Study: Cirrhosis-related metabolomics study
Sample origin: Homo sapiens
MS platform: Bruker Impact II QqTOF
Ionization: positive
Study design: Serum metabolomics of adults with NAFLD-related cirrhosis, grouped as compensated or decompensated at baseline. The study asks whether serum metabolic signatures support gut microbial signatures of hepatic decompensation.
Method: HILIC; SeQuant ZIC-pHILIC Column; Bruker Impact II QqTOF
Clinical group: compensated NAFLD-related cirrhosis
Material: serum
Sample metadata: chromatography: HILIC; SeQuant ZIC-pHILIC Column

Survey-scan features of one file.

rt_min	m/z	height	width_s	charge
4.78	117.102	8.5e2	29	-
4.82	116.071	2.2e3	65	-
4.82	121.065	2.1e3	24	-
4.82	122.097	1.7e3	56	-
4.82	135.102	8.0e2	29	-
4.82	461.276	7.9e2	32	-
4.82	149.025	5.9e2	35	-
4.82	461.156	4.5e2	15	-
4.87	114.092	1.4e3	71	-
4.87	597.307	1.2e3	27	-
4.87	644.161	6.8e2	24	-
4.92	223.118	2.4e3	18	-
4.92	414.301	1.8e3	26	-
4.92	156.103	7.3e2	12	-
4.92	710.489	5.8e2	15	-
4.92	144.102	5.2e2	24	-
4.97	547.304	1.3e3	24	-
4.97	403.196	1.0e3	26	-
4.97	297.144	9.3e2	30	-
4.97	809.229	9.2e2	18	-
4.97	438.236	6.0e2	15	-
4.97	650.256	5.7e2	26	-
5.02	680.479	2.2e3	77	-
5.02	412.284	1.6e3	27	-
5.02	415.211	1.4e3	59	-
5.02	421.205	1.3e3	24	-
5.02	495.212	1.3e3	29	-
5.02	187.096	7.3e2	47	-
5.02	601.265	6.7e2	12	-
5.02	192.069	6.5e2	26	-
5.02	433.243	6.0e2	35	-
5.02	430.294	5.5e2	32	-
5.07	191.128	1.6e3	32	-
5.07	663.454	1.1e3	38	-
5.07	716.833	8.9e2	24	-
5.07	436.258	8.1e2	18	-
5.07	757.702	7.8e2	32	-
5.07	850.387	7.4e2	26	-
5.07	90.055	7.0e2	21	-
5.12	137.097	1.9e3	26	-
5.12	253.127	1.8e3	15	-
5.12	526.266	1.4e3	29	1
5.12	181.061	1.4e3	18	-
5.12	740.851	1.1e3	59	-
5.12	250.988	9.4e2	47	-
5.12	212.096	9.1e2	35	-
5.12	122.081	7.8e2	38	-
5.12	347.218	6.6e2	15	-
5.12	359.204	6.2e2	15	-
5.12	312.143	5.5e2	15	-
5.17	702.159	9.3e2	23	-
5.17	115.112	9.3e2	47	-
5.17	539.112	8.9e2	29	-
5.17	101.060	7.8e2	35	-
5.17	763.195	7.7e2	38	-
5.22	546.255	2.4e3	24	-
5.22	474.269	1.5e3	15	-
5.22	798.155	1.1e3	15	-
5.22	753.356	1.0e3	18	3
5.27	105.033	1.6e3	12	-
5.27	755.695	1.2e3	39	-
5.27	275.106	9.2e2	21	-
5.27	707.327	9.1e2	41	-
5.27	809.969	7.7e2	26	-
5.32	180.066	2.1e3	12	-
5.32	841.587	1.3e3	83	-
5.32	785.378	1.2e3	30	-
5.32	847.986	1.1e3	30	-
5.32	818.752	1.0e3	30	-
5.32	662.424	1.0e3	26	-
5.32	719.167	9.6e2	42	2
5.32	714.165	9.4e2	48	3
5.32	761.030	9.4e2	36	-
5.32	746.182	8.9e2	36	-
5.32	767.374	8.7e2	29	-
5.32	699.987	7.5e2	21	-
5.32	815.968	7.0e2	26	-
5.37	301.118	2.1e3	35	-
5.37	751.024	1.8e3	36	-
5.37	467.349	1.7e3	18	-
5.37	763.360	1.4e3	27	-
5.37	812.566	1.3e3	27	-
5.37	228.069	1.3e3	12	-
5.37	738.681	1.3e3	36	2
5.37	836.585	1.2e3	21	-
5.37	750.855	1.2e3	33	2
5.37	899.629	1.2e3	24	-
5.37	736.675	1.2e3	24	-
5.37	723.503	1.1e3	39	3
5.37	711.496	1.1e3	39	1
5.37	827.572	1.1e3	33	-
5.37	719.002	1.1e3	44	3
5.37	702.488	1.0e3	45	-
5.37	867.606	1.0e3	24	-
5.37	836.182	1.0e3	24	-
5.37	796.893	9.7e2	27	-
5.37	721.669	9.4e2	56	3
5.37	868.201	9.3e2	42	-
5.37	717.000	8.3e2	59	-
5.37	766.529	7.6e2	29	-
5.42	850.589	2.0e3	33	-
5.42	767.532	1.5e3	36	2
5.42	824.573	1.4e3	33	-
5.42	741.347	1.4e3	36	-
5.42	900.625	1.4e3	24	-
5.42	733.678	1.3e3	39	3
5.42	859.596	1.3e3	39	-
5.42	833.380	1.3e3	33	-
5.42	738.514	1.3e3	39	3
5.42	733.505	1.3e3	42	3
5.42	319.128	1.2e3	24	-
5.42	798.553	1.2e3	30	-
5.42	777.871	1.2e3	33	-
5.42	814.565	1.2e3	21	-
5.42	744.518	1.2e3	30	-
5.42	712.164	1.1e3	15	3
5.42	702.325	1.1e3	36	-
5.42	775.043	1.1e3	51	3
5.42	782.211	1.1e3	21	-
5.42	859.791	1.1e3	33	-
5.42	779.544	1.1e3	21	2
5.42	743.352	1.1e3	45	2
5.42	748.189	1.0e3	33	2
5.42	731.843	1.0e3	27	-
5.42	844.986	9.9e2	27	-
5.42	839.387	9.7e2	42	-
5.42	903.418	9.6e2	27	-
5.42	777.211	9.6e2	35	-
5.42	779.709	9.4e2	33	3
5.42	711.667	9.3e2	15	3
5.42	838.754	8.9e2	30	-
5.47	228.196	2.4e3	62	-
5.47	731.508	1.9e3	24	-
5.47	865.602	1.8e3	27	-
5.47	789.546	1.7e3	30	3
5.47	719.498	1.7e3	30	-
5.47	799.553	1.7e3	21	1
5.47	811.567	1.7e3	24	3
5.47	838.586	1.7e3	30	1
5.47	765.367	1.6e3	36	3
5.47	753.026	1.6e3	24	3
5.47	726.508	1.5e3	27	3
5.47	746.021	1.5e3	24	2
5.47	772.707	1.5e3	30	3
5.47	789.715	1.5e3	27	3
5.47	757.528	1.5e3	27	2
5.47	853.588	1.5e3	36	-
5.47	785.044	1.5e3	36	2
5.47	859.396	1.4e3	30	-
5.47	772.535	1.4e3	36	3
5.47	799.719	1.4e3	33	-
5.47	675.473	1.4e3	30	-
5.47	831.244	1.4e3	24	-
5.47	758.198	1.3e3	48	-
5.47	767.703	1.3e3	45	3
5.47	879.611	1.3e3	27	-
5.47	815.563	1.3e3	33	-
5.47	760.363	1.3e3	27	3
5.47	812.755	1.2e3	27	-
5.47	856.595	1.2e3	33	-
5.47	784.876	1.2e3	36	3
5.47	787.214	1.2e3	27	3
5.47	856.793	1.2e3	30	-
5.47	714.335	1.2e3	33	-
5.47	811.730	1.2e3	18	3
5.47	743.187	1.2e3	35	3
5.47	762.699	1.2e3	48	3
5.47	874.208	1.1e3	24	-
5.47	775.694	1.1e3	30	-
5.47	897.618	1.1e3	27	-
5.47	821.735	1.1e3	33	-
5.47	770.203	1.1e3	39	3
5.47	844.783	1.1e3	36	-
5.47	740.511	1.1e3	42	2
5.47	838.980	1.0e3	42	-
5.47	824.174	1.0e3	33	-
5.47	847.790	1.0e3	27	-
5.47	768.196	1.0e3	42	3
5.47	897.421	1.0e3	33	-
5.47	843.583	1.0e3	21	-
5.47	806.894	1.0e3	30	3
5.47	897.219	1.0e3	24	-
5.47	704.827	9.9e2	39	-
5.47	736.013	9.8e2	62	-
5.47	731.009	9.8e2	54	3
5.47	809.958	9.4e2	24	-
5.47	735.847	9.0e2	27	3
5.47	728.507	8.5e2	68	3
5.52	833.579	2.1e3	27	-
5.52	804.556	1.9e3	24	-
5.52	810.597	1.9e3	53	-
5.52	821.569	1.9e3	36	-
5.52	809.568	1.9e3	27	-
5.52	750.520	1.9e3	27	1
5.52	760.533	1.7e3	39	-
5.52	808.582	1.7e3	65	-
5.52	848.585	1.7e3	27	-
5.52	748.357	1.6e3	48	3
5.52	755.526	1.6e3	33	3
5.52	894.618	1.6e3	30	-
5.52	794.719	1.6e3	21	2
5.52	797.380	1.5e3	33	-
5.52	760.858	1.5e3	30	-
5.52	756.025	1.4e3	33	2
5.52	721.504	1.4e3	51	3
5.52	826.575	1.4e3	36	-
5.52	794.549	1.4e3	24	3
5.52	830.580	1.4e3	24	1
5.52	862.596	1.4e3	30	-
5.52	739.013	1.4e3	39	-
5.52	923.638	1.3e3	21	-
5.52	797.219	1.3e3	24	3
5.52	882.613	1.3e3	27	-
5.52	877.203	1.3e3	18	-
5.52	888.614	1.3e3	18	-
5.52	745.854	1.3e3	33	-
5.52	856.397	1.3e3	30	-
5.52	750.692	1.2e3	18	2
5.52	741.183	1.2e3	30	3
5.52	770.039	1.2e3	36	3
5.52	816.901	1.2e3	27	-
5.52	787.376	1.2e3	15	3
5.52	726.343	1.2e3	42	3
5.52	906.622	1.2e3	36	-
5.52	828.740	1.1e3	18	-
5.52	741.507	1.1e3	30	-
5.52	835.974	1.1e3	24	-
5.52	792.052	1.1e3	15	-
5.52	824.384	1.1e3	33	-
5.52	871.200	1.1e3	18	-
5.52	765.863	1.1e3	33	-
5.52	862.399	1.1e3	45	-
5.52	850.398	1.1e3	24	-
5.52	706.994	1.1e3	36	-
5.52	792.212	1.1e3	39	3
5.52	885.810	1.1e3	18	-
5.52	765.200	1.1e3	42	2
5.52	762.533	1.1e3	30	3
5.52	777.375	1.1e3	24	3
5.52	827.376	1.0e3	30	-
5.52	728.675	1.0e3	42	3
5.52	742.516	1.0e3	59	-
5.52	871.401	9.7e2	36	-
5.52	865.200	9.6e2	18	-
5.52	694.484	9.5e2	147	-
5.52	853.401	9.4e2	18	-
5.52	877.010	9.4e2	33	-
5.52	700.483	9.3e2	56	-
5.52	678.469	9.3e2	15	-
5.52	774.874	9.3e2	21	3
5.52	781.550	9.0e2	30	-
5.52	752.861	9.0e2	21	3
5.52	709.659	8.0e2	24	-
5.57	128.071	2.4e3	9	-
5.57	767.867	1.7e3	21	-
5.57	705.583	1.6e3	97	-
5.57	818.569	1.5e3	36	2
5.57	155.082	1.5e3	21	-
5.57	729.589	1.5e3	24	-
5.57	821.379	1.5e3	45	-
5.57	763.524	1.4e3	39	-
5.57	845.585	1.4e3	33	-
5.57	830.377	1.4e3	36	-
5.57	758.362	1.4e3	27	-
5.57	844.587	1.4e3	36	-
5.57	755.359	1.3e3	39	-
5.57	779.875	1.2e3	45	3
5.57	814.065	1.2e3	30	3
5.57	883.007	1.1e3	15	-
5.57	802.055	1.0e3	21	-
5.57	771.528	9.7e2	21	-
5.57	914.634	9.4e2	27	-
5.57	938.643	9.2e2	24	-
5.57	871.600	8.8e2	39	-
5.57	829.571	7.9e2	45	-
5.62	136.076	2.3e3	18	-
5.62	214.053	1.8e3	18	-
5.67	963.642	2.2e3	12	-
5.67	570.354	1.9e3	44	1
5.67	562.252	1.7e3	12	-
5.67	977.653	1.6e3	15	-
5.67	990.655	1.5e3	15	-
5.67	508.340	1.4e3	33	-
5.67	857.447	1.2e3	18	-
5.67	508.377	1.1e3	35	-
5.67	987.643	8.3e2	18	-
5.72	975.642	1.8e3	15	-
5.72	540.366	1.4e3	38	-
5.72	476.278	1.2e3	23	-
5.72	949.628	1.0e3	12	-
5.72	558.289	1.0e3	15	-
5.72	463.290	9.7e2	12	-
5.72	601.241	9.2e2	23	-
5.72	554.393	5.2e2	32	-
5.76	206.081	2.1e3	12	-
5.76	125.071	1.5e3	64	-
5.76	452.279	1.1e3	23	-
5.76	621.304	8.1e2	23	-
5.81	560.306	1.4e3	26	-
5.81	588.372	1.4e3	20	1
5.86	574.362	8.1e2	23	-
5.86	609.396	5.3e2	23	-
5.91	360.101	2.0e3	46	-
5.91	482.360	1.6e3	73	-
5.91	103.112	1.4e3	30	-
5.91	756.554	9.9e2	85	1
5.91	484.305	8.4e2	29	-
5.91	788.612	6.5e2	38	-
5.96	892.509	1.2e3	21	1
5.96	302.122	1.2e3	21	-
5.96	480.344	1.1e3	60	-
5.96	625.371	1.1e3	20	-
5.96	158.082	1.0e3	26	-
5.96	461.273	4.9e2	17	-
6.01	610.356	2.3e3	17	1
6.01	616.375	1.2e3	29	-
6.01	699.440	1.0e3	20	-
6.01	84.081	6.8e2	26	-
6.01	538.348	5.1e2	26	-
6.05	615.376	1.8e3	17	-
6.05	628.365	1.0e3	14	-
6.05	450.323	8.8e2	11	-
6.05	608.345	8.1e2	18	-
6.05	543.281	6.3e2	10	-
6.05	171.088	5.8e2	17	-
6.05	759.928	5.6e2	23	-
6.10	632.400	2.2e3	20	1
6.10	614.382	1.3e3	14	2
6.10	602.345	4.5e2	32	-
6.10	727.441	4.4e2	20	-
6.14	79.075	1.0e3	58	-
6.14	299.137	7.0e2	14	-
6.14	685.432	6.8e2	32	-
6.14	812.615	5.5e2	26	-
6.17	127.076	7.9e2	14	-
6.17	796.494	6.6e2	17	-
6.20	121.123	1.5e3	55	-
6.20	86.060	6.5e2	23	-
6.20	428.279	4.8e2	55	-
6.25	416.192	1.9e3	17	-
6.25	142.088	4.9e2	26	-
6.25	504.210	4.8e2	13	-
6.29	154.062	2.0e3	11	-
6.29	412.207	7.4e2	37	-
6.34	775.429	1.1e3	14	-
6.34	560.309	9.8e2	22	-
6.34	461.295	6.1e2	23	-
6.34	155.975	5.0e2	26	-
6.34	115.112	4.6e2	14	-
6.39	709.357	3.7e2	14	-
6.44	631.322	7.2e2	17	-
6.44	460.240	7.0e2	23	-
6.44	113.060	6.3e2	20	-
6.44	338.343	5.2e2	37	-
6.48	114.066	2.5e3	74	-
6.48	509.820	7.1e2	34	-
6.48	669.232	6.2e2	12	-
6.53	236.128	8.8e2	15	-
6.53	624.336	6.3e2	20	-
6.53	199.084	6.2e2	31	-
6.53	762.586	6.2e2	28	-
6.53	650.444	5.9e2	29	-
6.53	233.148	5.3e2	23	-
6.53	809.592	5.1e2	43	-
6.53	496.247	4.3e2	23	-
6.58	516.831	1.0e3	20	2
6.58	691.345	8.9e2	17	-
6.58	161.092	8.5e2	15	-
6.58	194.117	7.5e2	15	-
6.58	681.481	4.7e2	20	-
6.58	550.387	4.6e2	34	-
6.63	257.112	1.9e3	15	-
6.63	657.360	1.4e3	14	-
6.63	312.128	1.3e3	12	-
6.63	311.199	7.0e2	49	-
6.68	492.145	2.2e3	20	1
6.68	144.066	2.0e3	28	-
6.68	240.101	1.9e3	12	-
6.68	617.306	1.2e3	30	1
6.68	252.124	1.1e3	36	-
6.68	180.088	7.4e2	17	-
6.68	196.061	7.3e2	15	-
6.68	129.067	6.1e2	36	-
6.68	86.096	5.9e2	21	-
6.68	205.085	5.2e2	28	-
6.73	572.363	1.4e3	34	2
6.73	565.357	1.2e3	25	2
6.73	731.599	8.4e2	56	-
6.73	788.617	7.8e2	31	-
6.73	627.898	7.3e2	20	-
6.73	812.618	6.3e2	44	-
6.73	626.888	5.5e2	16	-
6.77	202.144	1.5e3	30	-
6.77	416.213	1.3e3	11	-
6.77	620.890	7.9e2	21	-
6.77	415.209	6.4e2	28	-
6.77	548.365	5.7e2	24	-
6.77	690.565	5.2e2	21	-
6.77	168.069	5.1e2	25	-
6.81	162.059	1.8e3	24	-
